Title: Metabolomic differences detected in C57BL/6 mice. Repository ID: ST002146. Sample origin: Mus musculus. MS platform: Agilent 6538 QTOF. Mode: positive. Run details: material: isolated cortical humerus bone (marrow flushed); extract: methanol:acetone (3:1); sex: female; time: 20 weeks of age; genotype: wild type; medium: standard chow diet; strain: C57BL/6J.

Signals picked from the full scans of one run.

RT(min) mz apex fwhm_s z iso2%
3.29 556.856 3.9e3 14 - -
3.29 454.164 3.7e3 14 - -
3.29 719.843 3.2e3 11 - -
3.29 603.839 3.0e3 7 - -
3.29 227.950 2.9e3 18 - -
3.29 600.323 2.8e3 20 - -
3.29 256.957 2.7e3 22 - -
3.29 280.259 2.4e3 14 - -
3.29 556.347 2.3e3 12 - -
3.29 446.879 2.0e3 7 - -
3.29 347.164 1.8e3 5 - -
3.29 493.306 1.7e3 23 - -
3.29 505.860 1.6e3 7 - -
3.29 578.808 1.5e3 7 - -
3.29 325.225 1.5e3 11 - -
3.29 1059.772 1.4e3 10 - -
3.32 584.377 7.8e3 12 2 -
3.32 563.853 6.1e3 23 - -
3.32 671.337 5.9e3 23 1 25
3.32 472.898 5.1e3 15 - -
3.32 760.812 3.1e3 12 - -
3.32 558.301 2.8e3 14 - -
3.32 378.897 2.7e3 15 - -
3.32 146.978 2.5e3 11 - -
3.32 184.887 2.5e3 15 - -
3.32 175.118 2.4e3 5 - -
3.32 855.819 2.4e3 11 - -
3.32 506.924 2.3e3 19 - -
3.32 624.846 2.3e3 15 - -
3.32 854.816 2.3e3 11 - -
3.32 358.090 1.9e3 10 - -
3.32 964.786 1.9e3 8 - -
3.32 650.852 1.8e3 10 - -
3.32 121.964 1.8e3 19 - -
3.32 302.300 1.8e3 22 - -
3.32 710.885 1.7e3 12 - -
3.32 990.780 1.5e3 5 - -
3.34 242.922 8.6e3 19 - -
3.34 661.256 7.3e3 8 1 -
3.34 608.866 7.0e3 11 - -
3.34 540.878 6.6e3 14 - -
3.34 144.977 5.7e3 15 - -
3.34 294.932 5.6e3 10 - -
3.34 702.850 4.8e3 15 - -
3.34 634.865 3.9e3 12 - -
3.34 625.854 3.2e3 10 - -
3.34 585.866 3.2e3 7 - -
3.34 583.873 3.1e3 15 - -
3.34 592.865 3.1e3 14 - -
3.34 651.855 2.6e3 12 - -
3.34 693.843 2.5e3 11 - -
3.34 786.826 2.3e3 16 - -
3.34 401.336 2.1e3 11 - -
3.34 582.856 2.1e3 5 - -
3.34 948.806 1.8e3 11 - -
3.34 174.934 1.7e3 20 - -
3.34 642.900 1.7e3 14 - -
3.34 871.803 1.6e3 8 - -
3.34 273.160 1.6e3 5 - -
3.34 195.107 1.4e3 7 - -
3.34 991.797 1.4e3 11 - -
3.36 131.959 1.0e4 14 - -
3.36 430.908 1.0e4 15 - -
3.36 200.950 9.3e3 18 - -
3.36 547.263 9.0e3 8 - -
3.36 166.128 7.7e3 10 - -
3.36 498.891 6.1e3 16 - -
3.36 609.244 5.1e3 8 - -
3.36 404.912 4.9e3 15 - -
3.36 133.956 4.2e3 16 - -
3.36 770.841 4.1e3 11 - -
3.36 639.360 3.7e3 22 2 -
3.36 692.827 3.6e3 12 - -
3.36 488.867 3.4e3 15 - -
3.36 576.827 2.8e3 16 - -
3.36 787.831 2.7e3 14 - -
3.36 196.128 2.7e3 34 - -
3.36 828.802 2.2e3 10 - -
3.36 880.820 2.2e3 10 - -
3.36 922.801 2.1e3 10 1 -
3.36 318.294 2.0e3 14 - -
3.36 896.791 1.9e3 11 - -
3.36 812.840 1.9e3 11 - -
3.36 557.874 1.9e3 11 - -
3.36 974.801 1.9e3 10 - -
3.36 617.176 1.7e3 7 - -
3.36 897.805 1.7e3 7 - -
3.36 558.852 1.5e3 8 - -
3.36 1042.791 1.4e3 8 - -
3.38 369.379 5.9e3 10 1 -
3.38 176.141 5.7e3 16 - -
3.38 543.835 5.5e3 19 - -
3.38 432.209 5.2e3 7 - -
3.38 420.212 3.9e3 10 - -
3.38 181.128 1.7e3 16 - -
3.38 158.092 1.6e3 10 - -
3.38 190.155 1.5e3 11 - -
3.38 422.875 1.5e3 15 - -
3.41 585.235 7.4e3 8 - -
3.41 164.139 7.4e3 12 - -
3.41 306.078 6.0e3 8 - -
3.41 747.480 5.5e3 7 - -
3.41 328.059 5.0e3 5 - -
3.41 135.102 4.2e3 23 - -
3.41 769.470 3.9e3 7 - -
3.41 773.498 3.6e3 10 - -
3.41 797.495 3.3e3 11 - -
3.41 127.118 2.9e3 11 - -
3.41 795.483 2.4e3 7 - -
3.41 200.162 2.1e3 8 - -
3.41 793.464 2.1e3 8 - -
3.43 218.915 1.0e4 10 - -
3.43 392.792 5.7e3 5 - -
3.43 340.278 5.1e3 11 - -
3.43 1061.663 5.1e3 7 1 -
3.43 1065.644 3.8e3 11 - -
3.43 1105.692 2.7e3 10 - -
3.43 394.786 2.3e3 5 - -
3.43 749.497 2.2e3 5 - -
3.43 1109.665 2.1e3 10 - -
3.45 198.860 9.5e3 8 - -
3.45 196.860 9.0e3 10 - -
3.45 266.846 8.9e3 7 - -
3.45 616.588 8.0e3 5 - -
3.45 440.717 7.8e3 8 - -
3.45 782.432 7.2e3 11 - -
3.45 558.630 7.2e3 5 - -
3.45 382.759 7.0e3 7 - -
3.45 138.904 6.8e3 10 - -
3.45 430.692 6.7e3 8 - -
3.45 372.735 6.5e3 5 - -
3.45 674.549 6.2e3 5 - -
3.45 556.634 6.0e3 7 - -
3.45 614.595 5.5e3 7 - -
3.45 380.761 5.4e3 8 - -
3.45 560.629 5.4e3 5 - -
3.45 566.665 5.2e3 5 - -
3.45 324.805 4.9e3 5 - -
3.45 490.645 4.8e3 10 - -
3.45 314.773 4.8e3 8 - -
3.45 676.547 4.7e3 5 - -
3.45 742.534 4.3e3 5 - -
3.45 502.673 4.2e3 5 - -
3.45 606.560 4.1e3 11 - -
3.45 686.570 4.1e3 10 - -
3.45 438.719 4.0e3 8 - -
3.45 608.557 3.8e3 10 - -
3.45 510.705 3.7e3 5 - -
3.45 374.732 3.5e3 8 - -
3.45 788.465 3.5e3 10 - -
3.45 492.642 3.4e3 10 - -
3.45 604.566 3.3e3 5 - -
3.45 316.769 3.2e3 8 - -
3.45 786.426 3.1e3 10 - -
3.45 268.844 3.1e3 5 - -
3.45 200.857 3.0e3 7 - -
3.45 778.439 3.0e3 8 - -
3.45 434.685 2.9e3 8 - -
3.45 370.737 2.9e3 7 - -
3.45 908.376 2.8e3 15 - -
3.45 978.361 2.4e3 8 - -
3.45 968.332 2.4e3 16 - -
3.45 916.409 2.3e3 5 - -
3.45 918.404 2.2e3 8 - -
3.45 966.332 2.0e3 16 - -
3.45 906.380 1.7e3 20 - -
3.47 432.686 5.6e3 7 - -
3.47 172.130 4.3e3 23 - -
3.47 548.606 3.8e3 8 - -
3.47 428.695 3.3e3 8 - -
3.47 584.638 2.4e3 10 - -
3.47 1036.314 2.4e3 8 - -
3.47 772.493 2.1e3 14 - -
3.47 1024.292 2.0e3 18 - -
3.47 1050.293 1.9e3 5 - -
3.47 910.374 1.8e3 12 - -
3.50 574.607 5.1e3 11 - -
3.50 808.434 5.1e3 8 - -
3.50 632.563 5.0e3 11 - -
3.50 516.649 4.8e3 10 - -
3.50 796.405 4.5e3 12 - -
3.50 572.608 4.2e3 11 - -
3.50 634.559 4.1e3 10 - -
3.50 456.695 4.0e3 11 - -
3.50 750.478 3.8e3 10 - -
3.50 400.731 3.8e3 12 - -
3.50 458.689 3.7e3 14 - -
3.50 630.570 3.7e3 8 - -
3.50 214.833 3.2e3 16 - -
3.50 582.638 3.2e3 7 - -
3.50 622.535 3.1e3 12 - -
3.50 340.779 2.9e3 10 - -
3.50 804.444 2.8e3 7 - -
3.50 702.546 2.8e3 5 - -
3.50 1110.243 2.7e3 12 - -
3.50 926.346 2.5e3 12 - -
3.50 644.594 2.5e3 12 - -
3.50 982.312 2.4e3 10 - -
3.50 526.681 2.4e3 7 - -
3.50 934.382 2.0e3 5 - -
